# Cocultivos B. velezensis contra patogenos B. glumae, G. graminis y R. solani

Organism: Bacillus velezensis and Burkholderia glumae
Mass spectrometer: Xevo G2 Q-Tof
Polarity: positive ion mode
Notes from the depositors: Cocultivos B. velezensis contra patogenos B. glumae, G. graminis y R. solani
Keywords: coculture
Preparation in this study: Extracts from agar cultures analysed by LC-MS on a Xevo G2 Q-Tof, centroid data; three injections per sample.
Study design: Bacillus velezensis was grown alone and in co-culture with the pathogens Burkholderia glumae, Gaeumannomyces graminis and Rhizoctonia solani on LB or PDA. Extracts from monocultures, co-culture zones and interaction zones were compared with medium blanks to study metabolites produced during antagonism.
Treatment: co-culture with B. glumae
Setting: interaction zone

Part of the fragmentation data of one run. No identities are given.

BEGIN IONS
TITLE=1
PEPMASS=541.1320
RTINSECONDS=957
200.0663 1
202.0655 1
473.3105 1
541.1340 100
END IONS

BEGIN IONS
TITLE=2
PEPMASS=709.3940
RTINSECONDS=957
79.0545 26
83.0903 28
95.0927 51
121.1075 28
146.0052 39
147.0952 24
147.1199 25
161.0910 24
161.1445 100
169.1474 30
176.1109 72
177.0629 22
191.0132 28
199.1730 24
200.0670 73
226.2192 43
231.0221 40
236.0681 28
337.2784 23
341.0437 28
346.1764 23
385.3707 24
413.3298 47
467.3767 26
471.3086 72
472.3122 79
482.2957 36
493.2885 30
516.2754 25
527.2654 24
595.8401 25
600.7871 64
606.4064 24
608.8303 53
610.8307 94
640.3304 25
END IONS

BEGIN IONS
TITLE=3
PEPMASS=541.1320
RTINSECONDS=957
200.0514 1
200.0664 1
202.0717 1
217.1286 1
485.3774 1
541.1323 100
END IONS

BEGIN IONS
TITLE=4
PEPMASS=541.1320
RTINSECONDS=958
130.9975 1
171.0742 1
176.1544 1
200.0448 1
200.0727 1
218.0495 1
230.2005 1
269.0076 1
284.0689 1
336.1206 1
383.0099 1
457.3721 1
532.0031 1
541.1332 100
END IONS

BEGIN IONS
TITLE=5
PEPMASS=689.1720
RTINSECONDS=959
689.1718 100
689.2418 1
END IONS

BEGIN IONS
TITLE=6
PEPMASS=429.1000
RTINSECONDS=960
73.0498 13
93.0733 6
95.0882 5
147.0107 5
147.0698 13
149.0508 5
157.0045 7
213.0765 25
214.0793 13
215.0741 100
216.0806 8
225.0751 10
226.0774 5
227.0705 10
261.0625 7
324.9915 9
END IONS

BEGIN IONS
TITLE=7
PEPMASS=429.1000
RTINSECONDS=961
73.0472 8
132.9905 9
145.0134 4
147.0714 21
156.9951 4
159.0093 8
159.0295 5
161.0276 5
173.0305 7
213.0752 25
214.0791 23
215.0739 100
225.0719 5
227.0718 12
261.0589 16
324.9950 10
325.9939 4
END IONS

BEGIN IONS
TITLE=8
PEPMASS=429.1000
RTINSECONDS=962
73.0508 7
95.0879 4
105.0730 5
147.0703 20
149.0501 7
161.0246 9
171.0126 6
213.0767 18
214.0796 20
215.0739 100
216.0789 4
227.0722 17
228.0780 6
261.0650 11
325.0073 5
325.9942 7
341.0343 7
END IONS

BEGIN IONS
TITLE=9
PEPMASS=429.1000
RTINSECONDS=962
73.0504 15
81.0731 4
93.0725 7
147.0691 20
149.0499 15
159.0089 5
161.0249 14
161.0359 5
213.0767 27
214.0781 18
215.0738 100
216.0744 6
225.0800 7
227.0761 15
261.0638 10
324.9877 6
END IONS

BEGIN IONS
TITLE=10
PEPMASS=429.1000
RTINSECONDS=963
73.0492 16
79.0606 5
93.0722 5
107.0896 7
130.9754 7
144.9957 8
147.0697 47
148.0687 9
149.0506 31
154.9969 5
156.9958 5
159.0059 5
161.0289 17
203.0809 7
207.0426 13
213.0752 37
214.0800 12
215.0740 100
215.1227 9
225.0703 7
226.0832 4
227.0745 25
261.0648 7
262.0641 5
324.9955 9
341.0263 10
345.7522 6
END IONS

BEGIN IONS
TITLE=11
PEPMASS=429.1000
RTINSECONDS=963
73.0495 16
95.0913 4
106.0766 5
107.0899 9
118.9810 7
132.9940 14
144.9920 6
147.0693 37
149.0521 20
150.0514 5
161.0262 6
171.0098 4
173.0258 22
207.0421 11
213.0763 13
214.0799 34
215.0751 100
216.0709 9
225.0781 6
226.0773 8
227.0757 33
261.0602 8
324.9925 17
326.0012 8
END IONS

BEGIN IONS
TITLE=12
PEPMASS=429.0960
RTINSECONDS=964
73.0503 11
79.0599 4
93.0731 8
132.9940 8
140.9759 4
147.0119 5
147.0709 28
149.0482 20
157.0000 7
161.0252 10
172.0297 4
173.0286 7
213.0764 22
214.0799 20
215.0744 100
216.0750 18
225.0781 6
226.0810 6
227.0719 32
261.0595 9
324.9911 15
341.0246 6
END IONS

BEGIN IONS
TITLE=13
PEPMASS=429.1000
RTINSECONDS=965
73.0504 28
79.0615 4
93.0687 5
107.0851 5
142.9948 6
145.0222 5
147.0696 29
148.0723 13
149.0493 32
154.9968 5
159.0060 6
161.0275 21
162.0291 4
169.0030 6
171.0100 6
171.0332 9
173.0272 19
207.0345 6
213.0732 43
214.0799 11
215.0755 100
216.0819 5
219.0061 5
225.0708 26
226.0817 7
227.0746 26
228.0775 12
261.0449 5
261.0656 11
324.9900 30
326.0026 6
341.0277 17
342.0340 4
END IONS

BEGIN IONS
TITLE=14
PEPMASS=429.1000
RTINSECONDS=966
73.0497 31
93.0743 9
95.0870 5
105.0696 5
107.0895 8
116.9814 5
123.1247 5
147.0072 4
147.0698 35
148.0679 8
149.0509 43
150.0492 10
158.0069 6
161.0270 11
169.0071 5
173.0302 10
207.0330 11
213.0767 28
214.0781 18
215.0744 100
216.0843 9
225.0484 7
225.0774 9
227.0742 30
260.0673 6
324.9976 19
326.0031 31
326.9889 10
341.0226 5
343.0387 6
END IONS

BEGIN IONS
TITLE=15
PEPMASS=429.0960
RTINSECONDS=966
73.0494 10
93.0758 5
95.0924 5
132.0955 5
147.0687 45
148.0740 10
149.0494 25
150.0568 7
159.0240 10
161.0276 10
171.0097 5
173.0245 15
191.0077 4
208.0326 5
213.0758 20
214.0779 37
215.0746 100
216.0797 5
226.0797 5
227.0712 15
261.0760 8
324.9961 7
325.9919 5
341.0305 14
343.0274 4
END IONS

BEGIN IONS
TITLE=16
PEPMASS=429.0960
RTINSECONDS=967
73.0491 15
79.0606 8
81.0760 5
91.0586 6
93.0728 7
95.0872 6
132.9949 6
145.0063 7
147.0086 4
147.0715 43
149.0473 17
150.0506 6
156.9909 7
157.0077 4
158.0129 4
159.0141 7
160.0169 11
173.0127 11
173.0321 10
179.0360 6
191.0127 4
213.0762 24
214.0742 8
214.0880 14
215.0762 100
216.0806 6
225.0451 7
225.0773 8
227.0749 39
261.0610 10
262.0653 4
324.9959 13
325.9916 12
326.9865 8
341.0207 10
343.0258 7
END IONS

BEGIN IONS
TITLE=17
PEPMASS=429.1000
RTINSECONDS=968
73.0508 34
74.0477 11
75.0442 5
81.0685 5
105.0744 6
107.0855 8
117.9649 6
132.9961 11
147.0125 11
147.0713 61
148.0724 5
149.0501 19
156.1418 5
159.0054 7
161.0227 5
171.0073 11
173.0242 7
213.0753 40
214.0781 20
215.0747 100
216.0777 23
225.0787 14
226.0455 13
226.0786 15
227.0705 11
227.0848 5
261.0671 7
324.9897 28
341.0208 10
341.0434 9
343.1435 5
358.2567 5
359.0355 10
END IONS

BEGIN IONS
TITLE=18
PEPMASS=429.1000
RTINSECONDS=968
73.0529 8
86.0679 5
91.0602 4
93.0682 4
95.0878 6
105.0722 4
147.0703 32
148.0724 6
149.0510 17
154.9915 4
155.0049 4
156.9960 5
159.0056 4
159.0377 5
171.0270 5
173.0268 9
185.0251 4
207.0329 16
213.0756 28
214.0750 8
215.0739 100
215.1084 4
215.7537 5
225.0809 9
226.0761 9
227.0731 43
252.9522 12
261.1082 4
324.9915 28
325.9913 4
329.6591 5
341.0400 8
346.3269 5
405.9706 6
END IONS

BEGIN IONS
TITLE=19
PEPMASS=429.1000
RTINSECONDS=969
73.0518 19
93.0707 7
95.0889 10
97.1055 5
103.0071 8
105.0754 5
107.0900 18
131.0388 4
147.0727 31
149.0544 7
150.0621 5
159.0231 7
160.0323 7
169.0112 5
171.0132 5
173.0278 21
191.0341 6
213.0761 40
214.0801 15
215.0735 100
216.0789 5
216.0952 5
225.0807 5
226.0808 6
227.0729 20
261.0630 12
324.9894 6
325.9871 11
341.0224 11
END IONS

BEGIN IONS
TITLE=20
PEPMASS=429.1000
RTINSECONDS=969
73.0504 7
74.0524 6
81.0715 10
83.0874 6
93.0720 5
95.0871 14
107.0901 7
142.9761 4
147.0704 40
147.1199 5
148.0670 5
149.0448 18
149.0687 9
160.0274 5
161.0263 10
171.0245 7
174.0354 9
193.0084 5
207.0412 8
208.0981 5
213.0739 27
214.0806 10
215.0723 100
215.1654 8
216.0803 29
225.0475 5
226.0687 8
226.0861 8
227.0740 20
228.0732 9
260.0691 10
261.0458 14
261.0673 6
289.1728 4
324.9910 14
325.9891 6
END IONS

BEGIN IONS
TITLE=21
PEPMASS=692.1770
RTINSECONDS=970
481.2749 8
493.2740 13
527.2629 24
690.1717 2
692.1717 100
END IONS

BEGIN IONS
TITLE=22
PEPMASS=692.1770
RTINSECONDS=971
224.0524 1
466.2512 1
481.2748 12
493.2751 25
527.2599 29
690.1805 2
692.1705 100
END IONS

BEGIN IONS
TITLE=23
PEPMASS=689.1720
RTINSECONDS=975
303.2342 1
632.3335 2
633.3444 1
634.3283 1
648.3737 4
649.3671 2
650.3688 1
689.1713 100
END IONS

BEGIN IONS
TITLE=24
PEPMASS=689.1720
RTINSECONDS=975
136.0796 1
632.3414 9
633.3381 1
634.3470 2
648.3727 8
649.3649 1
650.3752 2
689.1733 100
END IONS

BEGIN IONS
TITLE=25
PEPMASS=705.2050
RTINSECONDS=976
705.2031 100
705.5181 1
705.6147 1
END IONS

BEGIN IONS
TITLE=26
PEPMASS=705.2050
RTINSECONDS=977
704.4980 1
705.2043 100
705.6035 1
END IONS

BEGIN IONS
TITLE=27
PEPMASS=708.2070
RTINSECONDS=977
105.0717 2
118.0695 2
148.1178 2
158.0998 8
176.1137 22
177.1127 2
418.2610 14
419.2659 2
474.3214 39
475.3228 3
530.3871 5
706.2077 5
708.2019 100
END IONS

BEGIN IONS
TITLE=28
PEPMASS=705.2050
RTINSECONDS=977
705.0078 1
705.2030 100
705.2773 1
705.5104 1
705.6138 1
END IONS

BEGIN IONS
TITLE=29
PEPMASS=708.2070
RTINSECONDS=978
106.0685 1
118.0749 1
124.0916 2
134.1040 2
158.1012 4
159.0978 1
161.0858 2
176.1101 17
177.1200 2
278.2353 1
306.2307 1
362.1925 4
418.2589 11
419.2661 2
472.3977 1
474.3226 19
475.3293 4
481.2741 1
483.7509 1
527.0282 1
527.2546 1
530.3904 7
706.1987 2
708.2022 100
END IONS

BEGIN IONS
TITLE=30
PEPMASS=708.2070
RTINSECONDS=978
79.0601 1
81.0775 1
124.0878 3
148.1132 1
158.1015 3
176.1117 26
177.1189 2
250.0723 1
306.1331 1
362.1992 4
409.2274 2
418.2587 17
474.3236 20
475.3196 6
482.3020 2
527.2709 3
528.2791 1
530.3812 4
530.4167 1
695.8645 2
706.2122 5
708.1998 100
END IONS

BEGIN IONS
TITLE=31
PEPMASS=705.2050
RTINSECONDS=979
704.5287 1
705.2033 100
705.5383 1
705.6170 1
END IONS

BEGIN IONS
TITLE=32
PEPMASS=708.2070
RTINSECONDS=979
106.0769 2
132.0842 2
134.1006 4
158.1029 6
175.1543 2
176.1135 38
177.1161 2
362.1964 7
418.2533 8
474.3247 17
475.3360 3
481.2758 2
482.2906 4
494.2905 4
530.3915 3
531.3977 2
577.1371 2
706.2193 3
708.2047 100
END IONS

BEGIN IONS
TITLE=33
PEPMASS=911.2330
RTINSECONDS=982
696.4392 1
697.4465 1
708.4445 3
709.4456 1
710.4388 1
742.4321 7
743.4353 5
744.4313 3
745.4319 1
911.2311 100
END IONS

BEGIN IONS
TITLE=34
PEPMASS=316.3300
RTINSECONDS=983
56.0253 5
68.0560 7
70.0677 34
86.0569 15
88.0793 100
95.0856 4
96.0916 5
102.0914 12
106.0899 95
112.0763 5
174.1080 6
182.1105 6
182.1960 4
199.1430 4
222.0971 5
298.3195 16
299.3322 10
316.3297 51
END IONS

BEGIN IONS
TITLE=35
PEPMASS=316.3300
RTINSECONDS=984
57.0744 4
69.0726 4
70.0686 28
81.0714 4
85.1063 9
86.0625 11
88.0795 100
89.0822 5
102.0954 10
106.0897 96
132.0824 4
134.1147 5
168.0901 5
185.0287 5
213.1098 8
236.9542 4
237.1169 4
240.2798 4
298.3174 29
END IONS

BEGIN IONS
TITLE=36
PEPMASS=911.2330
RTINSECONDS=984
708.4382 2
709.4482 1
710.4433 1
742.4278 6
743.4026 1
743.4402 4
744.4282 3
745.4378 1
911.2310 100
END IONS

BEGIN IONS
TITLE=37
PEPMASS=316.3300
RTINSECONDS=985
70.0692 27
88.0794 100
102.0958 23
106.0887 75
107.0950 14
108.0934 5
114.0952 5
133.0967 5
159.1150 5
213.1280 9
298.3137 7
END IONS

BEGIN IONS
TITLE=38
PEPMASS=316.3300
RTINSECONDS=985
57.0716 5
70.0677 15
71.0752 5
71.0881 16
74.0642 7
85.1042 5
88.0793 100
90.0860 5
100.0812 6
102.0986 9
106.0895 89
124.9649 5
213.1148 14
237.1216 5
238.1217 5
272.2945 10
273.3037 8
298.3142 20
316.3261 68
END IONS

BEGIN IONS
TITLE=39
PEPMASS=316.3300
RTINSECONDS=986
55.0729 4
70.0682 30
71.0893 11
88.0788 100
102.0939 11
106.0908 51
213.1251 10
254.2855 4
298.3114 9
316.3304 49
END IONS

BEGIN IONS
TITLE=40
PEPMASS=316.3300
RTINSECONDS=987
70.0699 23
71.0862 4
85.1028 9
88.0802 70
102.0958 21
106.0900 100
156.9843 5
273.3104 7
298.3172 28
305.1473 4
316.3343 57
END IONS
